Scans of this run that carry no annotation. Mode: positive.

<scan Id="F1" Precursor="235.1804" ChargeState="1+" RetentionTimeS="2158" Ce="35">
<mz>86.059 166.088</mz>
<relInt>100.0 8.2</relInt>
</scan>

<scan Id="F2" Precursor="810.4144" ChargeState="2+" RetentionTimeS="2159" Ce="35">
<mz>666.058 679.790 680.419 681.087 722.700 736.357 737.141 788.022 802.039 1065.384 1066.500 1164.426 1165.464 1221.489</mz>
<relInt>18.9 44.5 34.5 17.1 19.6 99.3 100.0 26.9 51.7 12.8 8.7 30.1 17.2 9.7</relInt>
</scan>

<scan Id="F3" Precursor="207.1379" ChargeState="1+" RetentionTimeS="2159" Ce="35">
<mz>91.056 93.062 105.094 107.017 109.123 129.040 133.135 145.108 147.111 151.153 161.146 171.102 189.118</mz>
<relInt>2.1 8.3 5.4 3.3 4.0 7.2 3.5 9.5 64.1 3.4 23.1 100.0 72.3</relInt>
</scan>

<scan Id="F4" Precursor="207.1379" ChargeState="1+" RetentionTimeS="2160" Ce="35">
<mz>93.005 105.002 108.993 129.041 133.149 145.104 147.115 148.194 151.018 161.105 171.089 172.174 189.114 190.160</mz>
<relInt>8.4 6.6 5.3 8.6 3.3 9.6 74.0 3.9 3.3 25.4 100.0 9.1 70.8 10.2</relInt>
</scan>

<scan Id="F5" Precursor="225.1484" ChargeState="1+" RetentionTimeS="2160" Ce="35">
<mz>171.115 207.084</mz>
<relInt>2.1 100.0</relInt>
</scan>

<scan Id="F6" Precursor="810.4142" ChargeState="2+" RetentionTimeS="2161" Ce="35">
<mz>666.543 680.149 681.053 722.722 736.645 737.501 787.861 788.592 801.849 802.513 1065.411 1164.438 1165.447 1221.503</mz>
<relInt>9.2 54.0 7.5 13.1 100.0 13.1 6.9 12.8 36.6 22.4 7.6 17.2 14.6 7.6</relInt>
</scan>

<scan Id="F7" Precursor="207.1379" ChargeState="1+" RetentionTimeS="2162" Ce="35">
<mz>91.003 93.085 105.080 107.034 109.145 129.049 147.093 148.164 151.130 161.148 171.115 172.151 189.098 190.190</mz>
<relInt>3.1 8.1 6.2 3.6 4.6 7.9 67.0 5.2 3.0 24.3 100.0 9.5 63.7 8.1</relInt>
</scan>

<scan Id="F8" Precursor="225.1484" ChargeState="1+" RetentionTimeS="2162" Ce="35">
<mz>189.104 207.119</mz>
<relInt>2.1 100.0</relInt>
</scan>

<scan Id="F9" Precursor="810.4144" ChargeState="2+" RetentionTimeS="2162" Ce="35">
<mz>665.823 666.630 680.064 681.044 722.319 723.009 736.608 737.527 787.932 801.841 1065.426 1164.469 1165.510 1221.610</mz>
<relInt>10.1 9.0 56.3 11.6 7.2 10.1 100.0 22.6 11.8 16.6 7.1 18.1 12.8 7.7</relInt>
</scan>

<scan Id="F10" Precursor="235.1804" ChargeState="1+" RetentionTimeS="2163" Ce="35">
<mz>86.046 87.053 151.123 166.104</mz>
<relInt>100.0 45.4 6.7 59.2</relInt>
</scan>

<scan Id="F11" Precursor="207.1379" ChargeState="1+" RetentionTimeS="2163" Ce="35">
<mz>79.036 93.027 107.040 109.077 129.071 133.114 145.077 147.095 148.163 161.125 171.099 172.183 189.094 190.088</mz>
<relInt>3.4 9.7 4.6 4.8 8.7 3.1 8.5 69.3 5.0 24.8 100.0 6.2 69.5 7.4</relInt>
</scan>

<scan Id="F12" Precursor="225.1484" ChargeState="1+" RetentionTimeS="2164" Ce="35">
<mz>207.086</mz>
<relInt>100.0</relInt>
</scan>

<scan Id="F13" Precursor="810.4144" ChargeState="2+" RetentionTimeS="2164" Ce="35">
<mz>665.892 666.734 679.795 680.569 722.632 736.268 737.114 788.033 801.705 1065.453 1066.636 1164.401 1165.491 1221.476</mz>
<relInt>13.0 8.7 47.1 52.7 22.1 87.5 100.0 22.6 19.2 12.0 9.7 25.9 22.0 10.0</relInt>
</scan>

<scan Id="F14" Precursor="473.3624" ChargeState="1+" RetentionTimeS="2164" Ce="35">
<mz>173.150 201.227 203.229 217.235 227.195 235.135 267.197 285.306 401.295 407.281 419.346 425.353 437.416 455.280</mz>
<relInt>2.8 3.4 4.6 6.9 2.8 13.4 2.8 3.2 3.7 8.8 17.4 6.2 23.6 100.0</relInt>
</scan>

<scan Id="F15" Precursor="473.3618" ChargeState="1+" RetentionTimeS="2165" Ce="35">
<mz>191.224 203.165 217.245 235.075 245.282 247.189 361.300 401.215 407.338 419.279 425.289 437.275 455.282 456.350</mz>
<relInt>4.9 2.8 6.2 7.0 3.2 2.6 2.3 3.3 5.3 20.5 6.4 40.0 100.0 5.7</relInt>
</scan>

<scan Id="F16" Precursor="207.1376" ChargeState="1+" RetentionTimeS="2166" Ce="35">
<mz>93.092 105.121 109.116 129.064 133.134 143.164 145.088 147.088 151.061 161.095 171.155 172.205 189.119 190.138</mz>
<relInt>8.3 6.0 4.0 7.8 3.5 2.8 9.1 67.2 4.0 22.4 100.0 8.1 62.3 9.6</relInt>
</scan>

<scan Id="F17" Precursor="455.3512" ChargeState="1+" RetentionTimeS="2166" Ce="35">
<mz>241.239 253.310 259.190 271.202 283.213 379.215 397.095 401.424 407.339 419.273 420.401 425.230 437.261 438.256</mz>
<relInt>4.0 2.5 8.6 3.9 5.9 10.9 2.5 5.4 9.3 38.6 2.5 8.4 100.0 6.1</relInt>
</scan>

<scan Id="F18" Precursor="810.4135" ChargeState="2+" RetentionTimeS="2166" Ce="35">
<mz>665.861 679.791 680.461 722.334 723.017 736.645 788.088 793.434 801.802 802.522 1065.360 1164.408 1165.419 1221.575</mz>
<relInt>9.4 29.4 24.1 6.6 6.7 100.0 17.1 6.0 36.1 7.2 8.9 20.6 10.4 8.3</relInt>
</scan>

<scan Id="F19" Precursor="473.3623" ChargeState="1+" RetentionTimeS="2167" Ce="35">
<mz>191.219 217.155 235.134 245.245 379.274 401.332 407.208 419.308 425.184 427.416 437.291 455.155 456.266</mz>
<relInt>3.6 5.8 7.6 2.8 2.3 3.8 6.5 17.1 7.4 2.2 36.3 100.0 4.1</relInt>
</scan>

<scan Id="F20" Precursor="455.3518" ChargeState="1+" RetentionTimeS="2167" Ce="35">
<mz>241.197 253.280 259.176 271.123 283.224 299.282 379.345 401.366 407.212 419.274 420.355 425.206 437.282 438.402</mz>
<relInt>3.9 3.2 7.9 3.8 6.1 3.0 9.4 6.5 10.4 36.9 2.8 9.8 100.0 7.0</relInt>
</scan>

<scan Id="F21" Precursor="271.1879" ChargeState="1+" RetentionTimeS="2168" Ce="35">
<mz>145.192 157.166 159.064 177.097 199.224 211.181 213.224 215.222 226.193 234.212 235.827 242.128 253.194 254.181</mz>
<relInt>4.8 7.7 9.8 5.0 7.8 8.5 20.3 17.1 4.9 10.2 6.9 6.3 100.0 9.8</relInt>
</scan>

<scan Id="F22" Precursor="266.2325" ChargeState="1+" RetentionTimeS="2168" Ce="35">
<mz>196.135 237.969 248.939</mz>
<relInt>3.0 2.7 100.0</relInt>
</scan>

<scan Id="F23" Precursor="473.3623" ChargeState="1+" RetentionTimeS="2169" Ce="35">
<mz>191.153 217.110 235.151 379.368 389.293 401.399 407.284 419.286 425.228 437.237 455.188 456.381</mz>
<relInt>4.3 5.2 7.0 2.2 2.2 4.1 5.3 17.7 5.5 37.1 100.0 2.4</relInt>
</scan>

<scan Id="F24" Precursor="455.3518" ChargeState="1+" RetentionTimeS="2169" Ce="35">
<mz>241.252 253.259 259.159 271.120 283.203 299.311 377.287 379.277 401.424 407.282 419.285 425.237 437.283 438.300</mz>
<relInt>3.7 3.3 8.3 3.9 5.8 2.3 2.4 11.4 7.8 9.5 36.2 9.9 100.0 5.3</relInt>
</scan>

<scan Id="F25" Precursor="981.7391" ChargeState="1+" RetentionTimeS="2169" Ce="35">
<mz>283.301 309.299 361.295 379.238 389.309 393.263 401.412 407.304 409.277 419.275 425.126 437.296 455.141 473.250</mz>
<relInt>7.5 2.9 5.4 12.7 7.8 3.3 13.3 12.0 2.5 52.4 5.5 92.2 100.0 38.3</relInt>
</scan>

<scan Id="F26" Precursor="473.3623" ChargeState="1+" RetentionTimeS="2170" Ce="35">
<mz>191.158 203.251 217.173 235.110 245.304 401.379 407.268 419.337 420.379 425.307 437.286 438.343 455.241 456.289</mz>
<relInt>4.6 3.2 5.8 9.3 3.2 3.8 7.2 19.3 3.1 5.7 35.3 5.0 100.0 14.2</relInt>
</scan>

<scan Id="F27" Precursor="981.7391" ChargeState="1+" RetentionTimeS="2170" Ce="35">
<mz>379.299 389.408 401.308 407.230 419.320 420.314 425.280 437.334 438.442 455.176 456.302 472.570 473.235 474.302</mz>
<relInt>13.9 7.5 13.8 9.9 58.5 15.7 6.5 100.0 32.5 87.2 24.9 8.4 37.5 14.3</relInt>
</scan>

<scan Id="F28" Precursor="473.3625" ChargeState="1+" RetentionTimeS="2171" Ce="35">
<mz>191.243 209.069 235.165 245.173 265.305 379.321 401.323 407.276 419.300 425.348 427.414 437.251 455.285 456.319</mz>
<relInt>3.8 2.6 7.5 2.8 2.2 2.6 5.9 8.5 19.9 4.8 2.1 43.4 100.0 3.9</relInt>
</scan>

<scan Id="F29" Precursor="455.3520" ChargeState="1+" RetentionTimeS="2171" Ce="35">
<mz>213.205 241.134 253.233 259.172 265.321 271.179 283.291 379.242 401.348 407.276 419.249 425.337 437.256 438.400</mz>
<relInt>2.9 3.3 2.4 8.8 2.4 3.8 5.7 10.6 6.9 8.8 36.4 9.8 100.0 4.8</relInt>
</scan>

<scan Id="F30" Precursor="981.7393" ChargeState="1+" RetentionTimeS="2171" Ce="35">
<mz>283.281 361.343 379.351 389.382 401.418 407.397 413.387 419.324 425.438 437.331 438.328 455.211 472.543 473.273</mz>
<relInt>7.9 5.6 16.3 7.0 10.1 9.6 5.1 59.8 4.6 95.9 5.2 100.0 5.8 40.8</relInt>
</scan>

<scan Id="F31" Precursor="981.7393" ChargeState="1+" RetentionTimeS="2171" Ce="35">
<mz>283.123 379.286 389.361 401.408 407.289 419.363 420.424 437.307 438.407 454.520 455.273 456.184 473.207 474.315</mz>
<relInt>7.4 12.4 7.0 15.4 10.8 51.6 13.5 98.6 18.9 10.4 100.0 18.2 45.7 8.3</relInt>
</scan>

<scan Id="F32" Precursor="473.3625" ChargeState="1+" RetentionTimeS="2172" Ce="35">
<mz>191.109 209.039 217.180 235.114 285.223 401.330 407.283 419.336 420.366 425.345 437.293 438.363 455.326 456.430</mz>
<relInt>16.9 5.0 14.0 25.0 6.8 5.4 17.4 26.1 6.5 10.1 38.7 9.9 100.0 23.0</relInt>
</scan>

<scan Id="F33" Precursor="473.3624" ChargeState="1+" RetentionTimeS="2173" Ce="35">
<mz>191.191 203.250 217.141 235.179 245.235 285.212 379.230 401.260 407.277 419.306 425.209 437.290 455.209 456.410</mz>
<relInt>4.2 2.9 5.5 6.8 2.6 2.1 2.3 4.5 7.0 16.8 5.6 38.8 100.0 2.6</relInt>
</scan>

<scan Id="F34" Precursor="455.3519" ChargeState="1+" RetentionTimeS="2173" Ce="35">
<mz>241.264 245.302 253.120 259.192 271.226 283.331 299.116 379.194 401.317 407.225 419.304 425.194 437.237 438.374</mz>
<relInt>4.3 2.7 4.0 7.3 4.8 4.7 2.7 11.3 6.9 10.9 41.3 8.9 100.0 6.2</relInt>
</scan>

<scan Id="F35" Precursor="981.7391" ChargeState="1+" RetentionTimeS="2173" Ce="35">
<mz>283.302 361.385 377.338 379.361 389.429 401.408 407.278 413.373 419.358 425.245 437.334 455.265 472.677 473.302</mz>
<relInt>5.8 4.1 2.8 16.9 7.9 13.5 9.4 2.8 57.3 5.4 100.0 85.5 7.1 36.3</relInt>
</scan>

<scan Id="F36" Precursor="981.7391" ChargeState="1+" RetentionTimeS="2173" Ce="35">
<mz>283.268 379.196 389.257 401.309 407.320 419.324 420.355 425.196 437.275 438.340 455.283 456.333 473.250 474.317</mz>
<relInt>6.6 13.9 7.7 13.3 8.3 54.0 8.4 9.1 100.0 18.6 93.6 17.6 42.7 8.5</relInt>
</scan>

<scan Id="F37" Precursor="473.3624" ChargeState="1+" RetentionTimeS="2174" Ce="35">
<mz>191.242 203.211 217.151 235.134 245.240 379.166 389.441 401.432 407.306 419.362 425.181 437.312 455.200 456.329</mz>
<relInt>3.1 2.1 5.0 7.2 2.6 2.7 2.2 3.4 5.1 16.3 5.5 37.1 100.0 3.1</relInt>
</scan>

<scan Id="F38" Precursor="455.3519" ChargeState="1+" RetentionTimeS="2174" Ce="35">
<mz>241.161 253.218 259.129 271.286 283.312 377.334 379.198 401.338 407.236 419.292 420.310 425.279 437.231 438.377</mz>
<relInt>3.7 3.6 8.6 4.7 5.5 2.3 11.7 7.8 9.2 40.6 2.9 9.0 100.0 6.1</relInt>
</scan>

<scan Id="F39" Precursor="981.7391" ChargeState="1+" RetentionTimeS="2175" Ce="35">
<mz>283.190 361.365 379.244 389.380 401.326 407.232 409.262 419.316 425.118 437.287 454.510 455.171 472.372 473.217</mz>
<relInt>5.8 5.5 14.6 9.2 13.4 12.9 3.9 55.2 8.0 100.0 6.7 94.4 4.4 46.4</relInt>
</scan>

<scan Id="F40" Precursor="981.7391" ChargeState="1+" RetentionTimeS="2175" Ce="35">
<mz>283.207 379.174 389.247 401.301 407.314 419.313 420.323 425.295 437.288 438.396 455.265 456.228 473.282 474.312</mz>
<relInt>6.4 14.1 7.5 14.0 9.8 54.4 11.4 6.5 100.0 18.7 86.4 19.6 44.3 11.3</relInt>
</scan>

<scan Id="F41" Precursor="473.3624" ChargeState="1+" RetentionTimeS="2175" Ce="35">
<mz>191.089 203.140 217.206 235.129 285.271 401.343 407.330 419.314 420.316 425.351 437.366 438.416 455.307 456.361</mz>
<relInt>13.9 8.7 13.4 24.4 7.7 5.9 13.8 22.9 9.2 12.0 38.0 9.1 100.0 27.2</relInt>
</scan>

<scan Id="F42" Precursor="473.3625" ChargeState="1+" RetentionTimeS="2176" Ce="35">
<mz>191.225 193.117 203.232 217.158 235.124 245.136 379.315 401.357 407.203 419.323 425.253 437.290 455.175 456.322</mz>
<relInt>4.9 2.1 2.2 5.1 6.4 2.7 2.0 4.3 6.9 21.2 6.1 39.4 100.0 3.5</relInt>
</scan>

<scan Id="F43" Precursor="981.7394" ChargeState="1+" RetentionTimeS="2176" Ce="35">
<mz>283.300 379.400 389.435 393.420 401.330 407.228 413.392 419.328 425.200 437.307 438.346 455.225 456.438 473.169</mz>
<relInt>7.4 12.7 8.1 3.8 13.0 11.7 3.9 61.6 7.8 100.0 5.2 96.4 5.2 43.8</relInt>
</scan>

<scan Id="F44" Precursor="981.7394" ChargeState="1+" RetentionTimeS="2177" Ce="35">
<mz>283.212 379.148 389.410 401.288 407.311 419.336 420.428 425.154 437.323 438.407 455.173 456.311 473.188 474.251</mz>
<relInt>6.6 16.3 6.5 13.2 13.7 51.6 9.6 6.4 90.9 22.3 100.0 24.2 47.3 7.8</relInt>
</scan>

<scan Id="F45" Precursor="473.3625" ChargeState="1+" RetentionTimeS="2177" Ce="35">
<mz>191.054 203.169 209.059 217.099 235.111 285.128 407.263 419.330 420.374 425.326 437.325 438.358 455.316 456.331</mz>
<relInt>15.8 8.0 6.9 17.5 28.9 6.4 16.6 28.1 13.6 12.0 38.6 14.6 100.0 40.8</relInt>
</scan>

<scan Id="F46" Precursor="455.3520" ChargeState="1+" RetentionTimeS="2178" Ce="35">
<mz>213.196 241.250 253.239 259.257 271.238 283.289 377.414 379.181 401.328 407.367 419.308 425.244 437.224 438.305</mz>
<relInt>2.8 4.1 3.1 9.1 3.7 5.1 2.3 9.9 7.2 8.6 40.3 9.4 100.0 5.5</relInt>
</scan>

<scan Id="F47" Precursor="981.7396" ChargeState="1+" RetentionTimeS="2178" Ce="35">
<mz>283.219 361.157 379.235 389.367 401.390 407.291 413.318 419.319 425.198 437.333 438.381 455.161 456.118 473.184</mz>
<relInt>7.1 3.3 13.8 6.4 13.1 11.5 3.8 51.8 5.2 91.9 3.2 100.0 5.0 44.9</relInt>
</scan>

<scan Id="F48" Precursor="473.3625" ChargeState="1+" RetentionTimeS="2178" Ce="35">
<mz>191.122 193.200 209.141 217.122 235.142 401.317 407.204 419.344 420.457 425.230 437.285 438.321 455.190 456.287</mz>
<relInt>5.1 2.6 2.5 7.1 8.7 3.3 6.2 15.8 3.0 5.9 32.7 4.4 100.0 11.8</relInt>
</scan>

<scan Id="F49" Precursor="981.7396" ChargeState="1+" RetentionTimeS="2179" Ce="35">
<mz>379.358 380.220 389.286 401.246 407.319 418.766 419.401 420.271 437.336 438.388 455.335 456.272 473.116 474.348</mz>
<relInt>12.3 8.2 8.2 12.9 16.8 13.0 34.1 22.9 100.0 34.6 64.2 35.5 37.5 19.2</relInt>
</scan>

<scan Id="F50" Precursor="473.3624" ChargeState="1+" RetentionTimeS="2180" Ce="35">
<mz>191.174 203.220 217.237 227.227 235.194 245.236 401.334 407.271 419.258 425.265 427.301 437.270 455.131 456.286</mz>
<relInt>3.8 2.7 4.8 2.2 6.7 3.0 4.1 6.6 16.6 5.5 2.2 39.0 100.0 3.4</relInt>
</scan>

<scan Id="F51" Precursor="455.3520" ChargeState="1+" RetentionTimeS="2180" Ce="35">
<mz>213.157 241.280 245.202 253.214 259.176 271.164 283.335 379.205 401.364 407.311 419.287 425.225 437.279 438.314</mz>
<relInt>3.3 3.0 3.0 3.6 8.3 4.3 5.4 11.6 7.7 8.7 38.2 8.8 100.0 4.8</relInt>
</scan>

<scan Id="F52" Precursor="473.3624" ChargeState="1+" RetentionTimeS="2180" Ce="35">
<mz>191.202 209.219 217.133 227.180 235.065 245.247 401.313 407.315 419.300 425.259 437.300 438.289 455.203 456.344</mz>
<relInt>4.6 3.0 6.0 2.3 6.8 2.4 3.3 7.6 13.8 6.7 32.3 5.0 100.0 11.0</relInt>
</scan>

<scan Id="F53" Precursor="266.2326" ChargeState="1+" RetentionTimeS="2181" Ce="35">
<mz>247.228 249.005</mz>
<relInt>3.8 100.0</relInt>
</scan>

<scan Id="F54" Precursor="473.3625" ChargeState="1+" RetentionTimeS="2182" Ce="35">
<mz>209.117 217.178 235.259 379.289 387.852 389.397 401.265 407.210 419.338 425.311 427.334 437.269 455.267 456.411</mz>
<relInt>2.7 6.0 8.2 2.8 2.5 2.5 4.0 6.6 22.1 5.3 2.9 47.5 100.0 6.3</relInt>
</scan>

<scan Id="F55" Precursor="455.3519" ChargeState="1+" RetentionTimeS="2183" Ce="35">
<mz>213.217 241.222 253.294 259.139 271.183 283.332 299.250 379.250 401.338 407.301 419.297 425.231 437.230 438.377</mz>
<relInt>2.9 4.5 3.0 10.7 3.5 4.9 2.7 8.7 7.2 9.0 38.2 9.9 100.0 6.8</relInt>
</scan>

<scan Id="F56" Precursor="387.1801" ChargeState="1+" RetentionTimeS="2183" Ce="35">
<mz>119.092 126.965 135.144 137.164 144.945 203.112 221.156 223.191 233.118 245.033 263.059 265.075 281.102 369.050</mz>
<relInt>30.3 36.1 3.0 7.3 13.1 6.4 2.7 3.9 16.2 14.8 53.4 34.2 100.0 20.7</relInt>
</scan>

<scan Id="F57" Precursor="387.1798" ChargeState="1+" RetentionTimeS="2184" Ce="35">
<mz>119.045 127.025 137.121 145.092 185.168 203.069 223.031 232.985 245.128 263.012 265.094 281.056 369.165</mz>
<relInt>24.1 28.5 8.5 11.3 2.6 5.6 2.5 19.2 13.0 40.4 25.2 100.0 23.7</relInt>
</scan>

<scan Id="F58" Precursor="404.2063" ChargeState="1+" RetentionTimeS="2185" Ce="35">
<mz>386.349 387.060</mz>
<relInt>15.2 100.0</relInt>
</scan>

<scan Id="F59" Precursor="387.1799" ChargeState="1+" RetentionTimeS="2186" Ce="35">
<mz>119.079 126.974 137.117 144.966 173.214 203.101 223.139 233.096 245.033 262.932 265.109 281.059 369.231</mz>
<relInt>20.6 30.5 6.5 8.1 2.3 5.4 3.4 13.9 11.5 44.0 25.7 100.0 21.4</relInt>
</scan>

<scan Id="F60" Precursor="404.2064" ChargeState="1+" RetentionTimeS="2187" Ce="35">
<mz>386.962</mz>
<relInt>100.0</relInt>
</scan>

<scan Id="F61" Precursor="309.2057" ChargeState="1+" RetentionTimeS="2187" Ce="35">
<mz>291.198</mz>
<relInt>100.0</relInt>
</scan>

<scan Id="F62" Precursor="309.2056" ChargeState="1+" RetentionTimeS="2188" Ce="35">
<mz>244.071 291.182</mz>
<relInt>2.1 100.0</relInt>
</scan>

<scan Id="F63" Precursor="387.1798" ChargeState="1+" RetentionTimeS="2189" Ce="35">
<mz>119.094 127.018 135.119 137.037 144.968 185.132 203.098 223.188 233.005 244.987 263.060 265.172 281.037 369.282</mz>
<relInt>29.3 45.1 7.0 10.7 13.5 2.9 7.1 2.9 20.6 16.2 58.9 34.6 100.0 19.3</relInt>
</scan>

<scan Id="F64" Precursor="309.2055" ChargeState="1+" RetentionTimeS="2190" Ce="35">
<mz>244.080 265.931 280.046 282.167 291.225</mz>
<relInt>3.7 2.0 2.8 2.4 100.0</relInt>
</scan>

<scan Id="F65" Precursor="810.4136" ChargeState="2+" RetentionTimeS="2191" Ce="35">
<mz>666.054 679.740 680.483 722.591 736.579 737.411 788.031 801.741 802.490 1065.430 1164.486 1165.517 1221.529 1222.542</mz>
<relInt>15.2 32.2 31.2 14.5 100.0 11.1 15.5 34.6 11.5 9.8 24.9 14.8 10.7 4.8</relInt>
</scan>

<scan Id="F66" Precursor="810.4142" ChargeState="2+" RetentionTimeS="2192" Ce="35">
<mz>666.016 679.795 680.465 722.588 736.370 737.029 788.086 789.102 801.707 1065.387 1066.444 1164.473 1165.514 1221.414</mz>
<relInt>21.1 43.0 45.7 16.1 100.0 90.5 26.3 7.7 23.6 13.6 7.4 29.7 16.7 13.9</relInt>
</scan>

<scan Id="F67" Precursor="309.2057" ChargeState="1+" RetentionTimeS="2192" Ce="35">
<mz>244.042 265.949 280.016 282.169 291.149</mz>
<relInt>4.8 3.6 4.3 3.5 100.0</relInt>
</scan>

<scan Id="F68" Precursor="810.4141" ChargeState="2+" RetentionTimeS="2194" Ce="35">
<mz>665.814 679.798 680.616 722.367 723.066 736.373 737.071 788.084 793.509 801.777 1065.440 1164.460 1165.550 1221.503</mz>
<relInt>12.7 41.8 52.3 11.7 11.3 100.0 80.4 25.1 11.3 22.5 11.5 29.4 18.4 12.7</relInt>
</scan>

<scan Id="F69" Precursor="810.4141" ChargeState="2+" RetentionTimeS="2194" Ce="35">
<mz>665.858 680.066 681.114 722.595 736.594 737.395 738.111 787.885 788.591 801.942 1065.413 1164.394 1165.439 1221.467</mz>
<relInt>6.5 48.1 11.5 11.5 100.0 15.5 7.1 8.3 10.7 33.7 7.4 17.7 11.4 8.3</relInt>
</scan>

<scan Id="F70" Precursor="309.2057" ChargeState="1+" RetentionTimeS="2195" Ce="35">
<mz>245.087 263.318 281.109 291.156</mz>
<relInt>2.3 2.6 3.4 100.0</relInt>
</scan>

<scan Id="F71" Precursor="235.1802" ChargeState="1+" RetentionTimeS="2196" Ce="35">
<mz>86.053 87.060 166.080</mz>
<relInt>100.0 6.0 6.3</relInt>
</scan>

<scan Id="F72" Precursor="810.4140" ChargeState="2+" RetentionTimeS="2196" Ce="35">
<mz>665.844 666.595 679.847 680.582 722.582 736.339 737.134 788.161 801.942 1065.417 1164.492 1165.512 1221.421 1222.490</mz>
<relInt>12.2 11.2 47.6 46.9 21.7 100.0 99.2 23.6 48.5 13.8 30.3 20.5 12.1 9.3</relInt>
</scan>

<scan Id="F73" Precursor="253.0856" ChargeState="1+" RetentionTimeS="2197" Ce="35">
<mz>103.109 129.041 150.977 152.108 169.043 179.150 185.160 197.231 225.102 235.092 238.075</mz>
<relInt>3.3 14.0 100.0 3.3 2.5 3.1 2.6 5.4 7.6 5.2 16.7</relInt>
</scan>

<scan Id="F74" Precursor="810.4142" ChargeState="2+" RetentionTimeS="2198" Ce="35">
<mz>665.771 666.594 679.828 680.502 722.638 736.399 737.150 787.792 788.639 801.778 1065.465 1164.448 1165.521 1221.523</mz>
<relInt>10.9 11.2 42.1 58.9 21.3 100.0 99.2 14.7 16.4 21.9 13.8 32.7 20.5 14.9</relInt>
</scan>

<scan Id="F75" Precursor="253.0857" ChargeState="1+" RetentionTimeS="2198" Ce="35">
<mz>103.069 129.156 151.055 152.010 165.106 167.041 169.177 179.047 185.118 197.158 225.080 235.164 238.118 253.085</mz>
<relInt>0.9 3.0 24.8 2.3 0.7 0.8 0.8 1.0 0.9 1.3 2.1 1.7 5.2 100.0</relInt>
</scan>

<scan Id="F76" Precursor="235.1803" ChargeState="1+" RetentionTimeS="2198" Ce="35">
<mz>86.082 87.048 166.200</mz>
<relInt>100.0 6.0 6.6</relInt>
</scan>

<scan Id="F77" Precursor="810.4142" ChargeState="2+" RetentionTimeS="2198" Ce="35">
<mz>666.106 680.083 680.995 722.719 736.685 737.542 788.216 801.796 802.495 1065.457 1066.513 1164.474 1165.412 1222.534</mz>
<relInt>14.7 56.3 13.5 14.8 100.0 18.5 15.3 31.3 37.7 8.6 7.3 17.9 18.6 7.2</relInt>
</scan>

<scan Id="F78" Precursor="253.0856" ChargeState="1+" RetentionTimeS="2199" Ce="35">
<mz>129.108 151.071 152.149 167.185 169.170 179.126 185.237 197.120 225.210 235.201 238.128 239.148</mz>
<relInt>13.2 100.0 8.2 2.8 2.8 3.1 2.3 6.1 6.4 2.6 16.9 2.0</relInt>
</scan>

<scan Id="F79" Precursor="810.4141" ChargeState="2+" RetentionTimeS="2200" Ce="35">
<mz>666.090 679.857 680.558 722.368 723.166 736.381 737.065 787.886 788.659 801.704 1065.442 1164.464 1165.524 1221.437</mz>
<relInt>23.0 57.9 48.9 13.1 13.0 100.0 98.0 17.6 11.9 23.2 12.3 33.7 19.5 11.8</relInt>
</scan>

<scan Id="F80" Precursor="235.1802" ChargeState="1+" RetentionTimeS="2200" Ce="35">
<mz>86.043 87.146 166.178</mz>
<relInt>100.0 5.7 6.1</relInt>
</scan>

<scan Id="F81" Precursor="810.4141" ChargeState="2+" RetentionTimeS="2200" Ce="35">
<mz>666.536 679.840 680.484 722.728 736.645 737.478 788.280 801.854 802.529 1065.423 1066.459 1164.444 1165.505 1222.497</mz>
<relInt>10.6 28.6 42.6 16.5 100.0 27.2 15.4 37.4 33.3 8.3 8.3 18.1 18.1 7.9</relInt>
</scan>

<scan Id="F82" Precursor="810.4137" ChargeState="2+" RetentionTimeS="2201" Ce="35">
<mz>666.063 679.828 680.435 681.048 722.569 736.371 737.090 787.830 788.703 801.777 1065.332 1164.396 1165.442 1221.427</mz>
<relInt>24.9 55.5 32.4 14.9 15.9 100.0 98.8 11.8 20.8 22.8 14.9 26.9 20.1 13.3</relInt>
</scan>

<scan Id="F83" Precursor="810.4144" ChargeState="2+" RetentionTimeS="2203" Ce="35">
<mz>666.141 680.034 681.057 722.345 736.286 736.931 737.571 787.856 788.544 801.775 1065.406 1164.484 1165.544 1221.449</mz>
<relInt>22.4 82.2 19.3 14.7 100.0 83.0 31.3 14.4 14.5 23.9 13.3 35.4 19.7 13.0</relInt>
</scan>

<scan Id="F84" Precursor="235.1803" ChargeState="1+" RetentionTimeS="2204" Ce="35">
<mz>86.049 87.055 151.137 166.095</mz>
<relInt>100.0 52.4 7.6 64.2</relInt>
</scan>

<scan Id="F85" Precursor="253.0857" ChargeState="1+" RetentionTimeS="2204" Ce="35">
<mz>103.082 129.025 141.140 151.008 152.120 167.122 169.147 179.151 182.987 185.182 197.113 225.177 238.117 239.035</mz>
<relInt>4.0 13.0 2.1 100.0 8.6 2.4 2.4 3.7 2.5 2.5 4.4 7.0 19.1 3.4</relInt>
</scan>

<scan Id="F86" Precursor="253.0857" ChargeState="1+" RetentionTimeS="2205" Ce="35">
<mz>103.103 129.138 151.014 152.103 166.133 167.078 169.209 179.144 197.168 225.133 238.143 239.068</mz>
<relInt>3.4 13.1 100.0 9.2 2.3 4.3 2.6 3.9 4.0 10.3 16.6 2.7</relInt>
</scan>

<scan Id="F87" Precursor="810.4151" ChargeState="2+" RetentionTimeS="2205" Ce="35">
<mz>665.998 680.027 681.043 722.370 723.071 736.599 737.610 788.008 801.745 1065.401 1164.527 1165.551 1221.523 1222.474</mz>
<relInt>10.3 51.1 11.4 7.0 8.1 100.0 15.5 13.3 13.2 6.7 20.3 9.6 7.2 5.7</relInt>
</scan>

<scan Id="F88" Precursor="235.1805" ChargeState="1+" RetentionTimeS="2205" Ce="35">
<mz>86.059 87.071 151.170 166.072 221.150</mz>
<relInt>100.0 54.7 8.3 68.7 2.2</relInt>
</scan>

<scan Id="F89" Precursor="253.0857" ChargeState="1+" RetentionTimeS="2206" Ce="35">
<mz>95.058 129.021 151.032 152.010 167.151 179.223 182.171 197.110 225.128 238.126 239.260</mz>
<relInt>2.3 14.9 100.0 8.3 4.3 2.7 2.1 5.6 10.5 15.8 2.5</relInt>
</scan>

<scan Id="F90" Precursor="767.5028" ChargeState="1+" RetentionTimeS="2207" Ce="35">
<mz>636.305 654.310 721.339 722.296 723.332 731.437 739.330 749.380 750.361</mz>
<relInt>2.9 6.1 2.3 5.5 3.3 5.1 7.3 100.0 32.7</relInt>
</scan>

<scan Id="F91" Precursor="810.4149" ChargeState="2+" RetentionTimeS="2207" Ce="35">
<mz>666.083 679.846 680.527 722.440 736.306 736.963 787.820 788.550 801.813 802.489 1065.391 1164.417 1165.482 1221.472</mz>
<relInt>27.4 70.4 36.3 18.4 100.0 86.0 17.1 14.9 58.5 12.6 17.2 41.9 21.3 17.2</relInt>
</scan>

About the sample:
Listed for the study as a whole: Jatropha curcas, blank sample
Instrument: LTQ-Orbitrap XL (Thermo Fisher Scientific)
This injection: tissue: fruit; organism: Jatropha curcas; dev stage: stage 1 (female flower-buds); isolate: KDRI2022_SE15_JC0001
Project: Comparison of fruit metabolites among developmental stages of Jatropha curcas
